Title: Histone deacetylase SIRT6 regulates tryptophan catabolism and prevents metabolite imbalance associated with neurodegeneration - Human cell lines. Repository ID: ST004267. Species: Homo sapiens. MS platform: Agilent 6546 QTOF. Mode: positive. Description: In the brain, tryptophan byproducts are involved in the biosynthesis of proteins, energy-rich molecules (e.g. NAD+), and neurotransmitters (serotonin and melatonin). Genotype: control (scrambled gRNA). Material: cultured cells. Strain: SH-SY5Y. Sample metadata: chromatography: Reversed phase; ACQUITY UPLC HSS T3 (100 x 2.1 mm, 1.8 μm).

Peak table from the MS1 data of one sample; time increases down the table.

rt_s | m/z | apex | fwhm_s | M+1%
1073 | 70.494 | 2.2e4 | 10 | -
1073 | 257.939 | 2.2e4 | 5 | -
1073 | 843.879 | 2.2e4 | 9 | 89
1073 | 72.990 | 2.1e4 | 16 | -
1073 | 97.953 | 2.1e4 | 10 | -
1073 | 204.991 | 1.8e4 | 8 | -
1073 | 169.045 | 1.8e4 | 8 | -
1073 | 304.920 | 1.7e4 | 5 | -
1073 | 103.962 | 1.7e4 | 10 | -
1073 | 128.962 | 1.6e4 | 9 | -
1073 | 113.518 | 1.5e4 | 10 | -
1073 | 85.941 | 1.3e4 | 9 | -
1073 | 866.882 | 1.3e4 | 8 | 87
1073 | 798.945 | 1.3e4 | 21 | 94
1073 | 263.894 | 1.3e4 | 5 | -
1075 | 174.956 | 7.7e4 | 13 | -
1075 | 444.255 | 2.1e4 | 11 | 57
1075 | 133.930 | 1.3e4 | 11 | -
1076 | 288.892 | 2.9e4 | 6 | -
1076 | 952.462 | 2.7e4 | 15 | 109
1076 | 273.916 | 2.2e4 | 8 | -
1076 | 851.930 | 2.0e4 | 11 | 84
1076 | 534.938 | 2.0e4 | 16 | 92
1077 | 84.960 | 3.9e4 | 9 | -
1077 | 544.282 | 3.8e4 | 11 | 89
1077 | 414.756 | 2.0e4 | 9 | 36
1077 | 256.915 | 1.7e4 | 15 | -
1077 | 829.934 | 1.4e4 | 11 | 85
1077 | 156.077 | 1.4e4 | 23 | -
1077 | 943.478 | 1.4e4 | 21 | 89
1077 | 96.972 | 1.3e4 | 6 | -
1077 | 822.927 | 1.3e4 | 14 | 92
1078 | 195.993 | 8.6e4 | 14 | 19
1078 | 82.022 | 8.2e4 | 11 | -
1078 | 102.034 | 7.9e4 | 14 | -
1078 | 806.933 | 7.3e4 | 11 | 88
1078 | 154.967 | 5.1e4 | 14 | -
1078 | 109.521 | 4.8e4 | 11 | -
1078 | 87.509 | 4.2e4 | 14 | -
1078 | 171.959 | 4.2e4 | 14 | -
1078 | 792.917 | 4.1e4 | 10 | 89
1078 | 814.421 | 3.9e4 | 10 | 85
1078 | 68.495 | 3.4e4 | 10 | -
1078 | 83.517 | 3.1e4 | 14 | -
1078 | 130.521 | 2.1e4 | 13 | -
1078 | 800.405 | 2.1e4 | 10 | 90
1078 | 70.013 | 1.7e4 | 9 | -
1078 | 80.940 | 1.3e4 | 13 | -
1078 | 130.933 | 1.2e4 | 21 | -
1080 | 961.466 | 1.6e4 | 28 | 95
1080 | 61.509 | 1.5e4 | 18 | -
1080 | 156.042 | 1.3e4 | 10 | -
1080 | 173.956 | 1.3e4 | 23 | -
1081 | 140.068 | 7.2e4 | 14 | -
1081 | 184.073 | 4.6e4 | 21 | -
1081 | 947.452 | 4.0e4 | 21 | 89
1081 | 814.965 | 2.6e4 | 19 | 90
1081 | 924.501 | 2.5e4 | 25 | 96
1081 | 110.509 | 1.8e4 | 16 | -
1081 | 632.637 | 1.6e4 | 16 | 68
1082 | 722.414 | 2.9e4 | 16 | 70
1082 | 910.485 | 1.6e4 | 28 | 104
1082 | 945.952 | 1.5e4 | 18 | -
1083 | 773.944 | 5.8e4 | 34 | 87
1083 | 938.464 | 3.0e4 | 20 | 85
1083 | 802.476 | 1.3e4 | 31 | -
1085 | 890.654 | 3.8e4 | 30 | 62
1085 | 704.691 | 3.6e4 | 29 | -
1085 | 745.249 | 2.1e4 | 24 | 37
1085 | 970.982 | 2.0e4 | 23 | 106
1085 | 639.223 | 1.7e4 | 26 | -
1085 | 647.657 | 1.7e4 | 19 | 105
1085 | 631.971 | 1.6e4 | 25 | 86
1086 | 152.477 | 3.1e4 | 18 | -
1086 | 920.997 | 2.3e4 | 31 | -
1086 | 991.985 | 1.7e4 | 20 | 95
1086 | 879.456 | 1.7e4 | 21 | 93
1086 | 178.990 | 1.6e4 | 21 | -
1087 | 980.995 | 6.6e4 | 20 | 94
1087 | 654.333 | 3.3e4 | 20 | 83
1087 | 116.524 | 1.9e4 | 20 | -
1087 | 125.964 | 1.7e4 | 21 | -
1087 | 919.688 | 1.7e4 | 34 | 45
1087 | 108.961 | 1.6e4 | 21 | -
1088 | 919.993 | 7.6e4 | 33 | 62
1088 | 613.330 | 2.8e4 | 33 | 35
1088 | 930.481 | 2.7e4 | 30 | 106
1088 | 454.154 | 2.7e4 | 31 | -
1088 | 705.025 | 2.1e4 | 31 | -
1088 | 181.977 | 2.0e4 | 23 | -
1088 | 941.472 | 1.8e4 | 21 | 70
1088 | 204.086 | 1.6e4 | 34 | -
1088 | 274.092 | 1.6e4 | 35 | -
1088 | 622.674 | 1.4e4 | 28 | -
1090 | 149.988 | 9.8e4 | 21 | 14
1090 | 140.951 | 5.3e4 | 20 | -
1090 | 348.069 | 3.7e4 | 61 | -
1090 | 96.011 | 3.6e4 | 20 | -
1090 | 613.999 | 2.1e4 | 29 | -
1090 | 801.974 | 1.5e4 | 33 | 57
